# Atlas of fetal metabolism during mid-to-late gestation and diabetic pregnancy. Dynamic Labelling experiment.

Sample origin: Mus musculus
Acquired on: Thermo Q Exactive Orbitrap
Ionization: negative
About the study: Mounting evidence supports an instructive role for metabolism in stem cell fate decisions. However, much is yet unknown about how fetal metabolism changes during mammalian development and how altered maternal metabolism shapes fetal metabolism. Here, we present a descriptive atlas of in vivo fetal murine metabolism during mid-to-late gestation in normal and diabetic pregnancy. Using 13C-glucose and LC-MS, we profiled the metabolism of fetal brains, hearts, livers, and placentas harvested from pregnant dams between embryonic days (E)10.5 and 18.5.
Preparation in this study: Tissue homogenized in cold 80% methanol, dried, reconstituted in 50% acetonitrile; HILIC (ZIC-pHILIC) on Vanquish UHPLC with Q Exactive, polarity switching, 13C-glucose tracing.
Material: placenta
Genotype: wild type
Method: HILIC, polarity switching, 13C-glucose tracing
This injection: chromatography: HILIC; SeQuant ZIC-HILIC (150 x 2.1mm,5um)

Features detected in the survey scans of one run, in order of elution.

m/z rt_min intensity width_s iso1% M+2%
323.077 8.88 3.8e4 13 - -
228.027 8.88 3.6e4 16 - -
210.007 8.88 3.6e4 26 - -
264.035 8.88 3.4e4 13 - -
525.980 8.88 2.8e4 20 - -
97.028 8.88 2.8e4 23 - -
170.100 8.88 2.3e4 142 - -
172.991 8.88 2.3e4 43 - -
272.088 8.88 2.2e4 13 - -
199.060 8.88 1.9e4 39 - -
467.090 8.93 2.6e5 13 - -
260.088 8.93 2.5e5 16 - -
219.977 8.93 2.2e5 20 - -
201.051 8.93 1.9e5 13 - -
607.032 8.93 1.7e5 13 - -
241.959 8.93 1.5e5 20 - -
318.986 8.93 1.3e5 16 - -
355.932 8.93 1.2e5 16 - -
807.180 8.93 9.9e4 13 - -
485.987 8.93 9.2e4 13 - -
407.106 8.93 7.3e4 13 - -
373.943 8.93 7.1e4 13 - -
380.989 8.93 7.0e4 13 - -
392.012 8.93 6.7e4 16 - -
514.099 8.93 6.6e4 13 - -
296.965 8.93 6.4e4 13 - -
103.002 8.93 6.0e4 20 - -
141.008 8.93 5.9e4 16 - -
218.987 8.93 5.7e4 13 - -
297.963 8.93 4.8e4 13 - -
313.977 8.93 4.0e4 13 - -
219.985 8.93 3.9e4 13 - -
323.061 8.93 3.8e4 20 - -
722.157 8.93 3.0e4 13 - -
88.987 8.93 2.1e4 13 - -
272.883 8.99 2.3e5 10 - -
195.905 8.99 1.7e5 13 - -
161.992 8.99 1.7e5 23 - -
134.893 8.99 1.4e5 26 - -
106.040 8.99 1.2e5 20 - -
145.061 8.99 1.2e5 20 - -
263.941 8.99 9.8e4 20 - -
231.027 8.99 7.5e4 13 - -
180.003 8.99 6.5e4 23 - -
192.910 8.99 5.4e4 30 - -
228.062 8.99 5.1e4 13 - -
329.055 8.99 4.8e4 16 - -
346.976 8.99 4.4e4 13 - -
321.962 8.99 3.5e4 16 - -
114.934 8.99 3.1e4 36 - -
239.970 8.99 2.7e4 16 - -
150.021 8.99 2.5e4 13 - -
205.159 8.99 1.8e4 30 - -
219.061 9.04 2.7e5 16 - -
261.007 9.04 2.0e5 20 - -
400.989 9.04 1.6e5 13 - -
622.068 9.04 1.6e5 16 20 -
296.122 9.04 8.1e4 13 - -
415.102 9.04 6.9e4 20 - -
246.072 9.04 6.3e4 16 - -
221.059 9.04 5.7e4 13 - -
201.985 9.04 5.7e4 23 - -
210.986 9.04 4.3e4 30 - -
281.952 9.04 4.1e4 16 - -
208.028 9.10 2.8e5 13 - -
105.018 9.10 2.5e5 20 - -
280.013 9.10 1.9e5 13 - -
297.955 9.10 1.8e5 13 - -
357.947 9.10 1.7e5 13 - -
601.137 9.10 1.7e5 13 - -
252.924 9.10 1.7e5 30 - -
312.890 9.10 1.3e5 10 - -
371.112 9.10 1.2e5 20 - -
302.064 9.10 1.1e5 20 - -
379.928 9.10 1.1e5 19 - -
279.944 9.10 9.3e4 13 - -
372.116 9.10 7.7e4 13 - -
294.880 9.10 6.7e4 10 - -
236.023 9.10 4.6e4 16 - -
275.944 9.10 3.0e4 10 - -
303.934 9.10 3.0e4 23 - -
308.084 9.10 2.1e4 13 - -
322.044 9.15 3.1e5 16 - -
122.906 9.15 2.4e5 19 - -
198.917 9.15 2.3e5 26 - -
292.923 9.15 1.8e5 13 - -
334.879 9.15 1.5e5 20 - -
140.916 9.15 1.5e5 13 - -
220.883 9.15 1.1e5 13 - -
163.024 9.15 8.4e4 30 - -
377.921 9.15 6.8e4 13 - -
341.087 9.15 6.4e4 16 - -
399.903 9.15 4.8e4 16 - -
96.965 9.15 4.7e4 23 - -
414.845 9.15 4.6e4 13 - -
318.876 9.15 4.1e4 20 - -
336.999 9.15 4.1e4 23 - -
416.965 9.15 4.0e4 23 - -
96.971 9.15 3.0e4 16 - -
575.882 9.15 2.9e4 13 - -
